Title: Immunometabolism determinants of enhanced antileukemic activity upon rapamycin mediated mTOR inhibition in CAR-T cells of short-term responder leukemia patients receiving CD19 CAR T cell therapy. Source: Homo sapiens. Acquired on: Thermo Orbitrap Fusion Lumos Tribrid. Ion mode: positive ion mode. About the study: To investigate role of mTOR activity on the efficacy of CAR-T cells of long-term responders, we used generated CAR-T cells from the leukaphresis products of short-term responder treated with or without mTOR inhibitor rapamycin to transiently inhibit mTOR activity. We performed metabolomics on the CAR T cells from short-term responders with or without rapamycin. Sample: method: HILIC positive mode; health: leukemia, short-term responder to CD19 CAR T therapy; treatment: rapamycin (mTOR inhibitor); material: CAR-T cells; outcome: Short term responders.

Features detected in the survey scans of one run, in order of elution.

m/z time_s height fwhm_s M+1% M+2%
146.118 701 1.7e6 5 7 -
144.982 705 3.0e6 6 - -
140.002 707 1.8e6 37 - -
258.110 710 9.0e7 4 9 1
280.092 710 5.2e7 4 8 1
537.195 710 6.0e6 3 20 4
515.213 710 2.5e6 3 19 4
296.066 710 1.9e6 4 9 7
221.019 710 1.9e6 4 7 -
104.107 710 1.8e6 4 5 -
118.123 710 1.6e6 2 - -
448.143 711 2.7e6 5 14 2
147.076 711 2.8e7 3 6 1
130.050 711 1.5e7 3 6 1
84.044 711 3.5e6 6 5 -
169.058 712 3.1e6 7 6 -
191.040 714 3.4e6 6 5 -
203.053 717 3.3e6 3 7 -
140.002 717 2.1e6 5 - -
144.982 718 2.9e6 9 - -
140.002 719 2.2e6 4 - -
133.061 720 5.1e6 3 5 -
177.025 720 1.7e6 10 4 -
144.982 722 3.0e6 3 - -
260.027 722 2.0e6 5 6 -
216.063 723 7.0e6 4 6 1
238.045 723 4.9e6 5 6 1
133.061 729 2.0e6 4 - -
348.070 733 2.5e7 8 11 2
370.052 733 5.9e6 9 12 -
136.062 734 2.3e6 12 6 -
181.029 740 2.9e6 52 7 -
140.002 740 2.9e6 23 5 -
199.001 741 4.9e6 30 7 -
84.044 743 1.5e7 4 5 -
148.060 743 1.1e8 3 6 1
130.050 743 2.0e7 3 5 1
102.055 743 4.6e6 3 5 -
84.044 744 1.1e7 2 6 -
170.042 745 2.8e6 4 6 -
308.091 745 7.2e6 5 11 4
98.984 748 5.7e6 8 - -
416.861 749 4.7e6 8 5 3
438.842 749 2.0e6 12 5 3
280.964 749 6.3e6 11 4 3
196.961 749 2.1e6 7 - -
144.982 753 3.1e6 46 - -
302.946 755 2.3e6 22 5 2
134.045 755 1.6e6 8 5 -
364.065 759 2.4e6 5 11 2
560.079 762 2.5e6 5 17 4
175.119 768 2.5e7 8 7 -
130.098 770 4.3e6 10 6 -
147.113 772 1.5e6 7 7 -
144.982 775 2.3e6 4 - -
140.002 778 3.3e6 23 - -
140.002 784 3.6e6 5 - -
200.997 785 1.9e6 150 - -
140.002 788 4.0e6 4 - -
144.982 790 2.2e6 6 - -
184.073 794 9.0e6 27 5 -
144.982 797 2.0e6 5 - -
144.982 800 2.0e6 4 - -
165.051 811 8.0e6 23 11 -
140.002 816 5.1e6 31 - -
155.974 818 2.2e6 15 5 -
155.974 822 2.6e6 4 - -
140.002 822 5.7e6 5 - -
155.974 830 3.1e6 8 - -
140.002 833 5.9e6 2 - -
155.974 835 3.3e6 9 - -
197.001 837 2.6e6 87 7 -
140.002 840 7.4e6 25 - -
181.029 843 6.7e6 118 - -
200.023 843 2.2e6 109 - -
144.982 844 1.8e6 7 - -
144.982 851 1.8e6 7 - -
155.974 857 3.1e6 4 - -
144.982 857 1.8e6 4 - -
155.974 861 3.0e6 8 - -
144.982 863 1.8e6 7 - -
140.002 865 6.8e6 8 - -
144.982 869 1.9e6 4 - -
140.002 873 7.0e6 33 5 -
158.012 882 1.7e6 111 - -
144.982 891 2.1e6 17 - -
186.222 896 1.9e6 75 13 -
144.982 898 2.1e6 3 - -
155.974 899 2.6e6 2 - -
98.071 903 4.2e7 4 4 -
87.092 903 5.5e6 2 4 -
98.071 905 2.1e7 4 - -
85.040 905 1.5e6 3 - -
124.087 909 1.4e8 11 0 -
125.090 909 9.1e6 11 2 -
100.063 909 2.5e6 16 4 -
85.040 909 2.2e6 7 - -
103.087 909 1.8e6 3 - -
123.079 910 2.2e6 3 - -
112.087 911 1.8e6 5 - -
123.079 913 4.3e6 5 - -
85.040 913 2.4e6 3 - -
113.107 918 2.3e6 2 6 9
99.092 918 1.8e6 2 - -
130.134 918 1.7e6 8 7 -
109.076 918 1.6e6 2 8 12
99.055 919 3.8e6 4 - -
110.071 919 2.6e6 2 - -
371.101 919 2.5e6 10 26 15
140.082 919 2.0e6 4 6 -
81.045 919 1.8e6 3 5 5
113.071 919 1.7e6 5 - -
72.081 919 1.7e6 3 - -
100.063 919 1.7e6 3 - -
87.092 919 1.9e7 4 4 -
85.076 919 1.7e7 3 4 1
111.092 919 1.1e7 5 6 3
126.103 919 8.1e6 4 6 1
128.118 919 7.4e6 5 6 -
101.071 919 6.6e6 5 4 -
153.113 919 4.2e6 5 8 3
83.060 919 4.0e6 5 4 5
97.076 919 3.5e6 5 5 7
114.103 919 3.3e6 5 6 3
103.087 919 3.2e6 5 5 -
155.129 919 3.2e6 5 7 -
130.097 919 2.3e6 4 6 -
119.082 919 1.8e6 5 3 9
112.087 920 7.0e6 5 5 3
151.098 920 2.5e6 5 9 5
140.002 920 1.6e6 8 - -
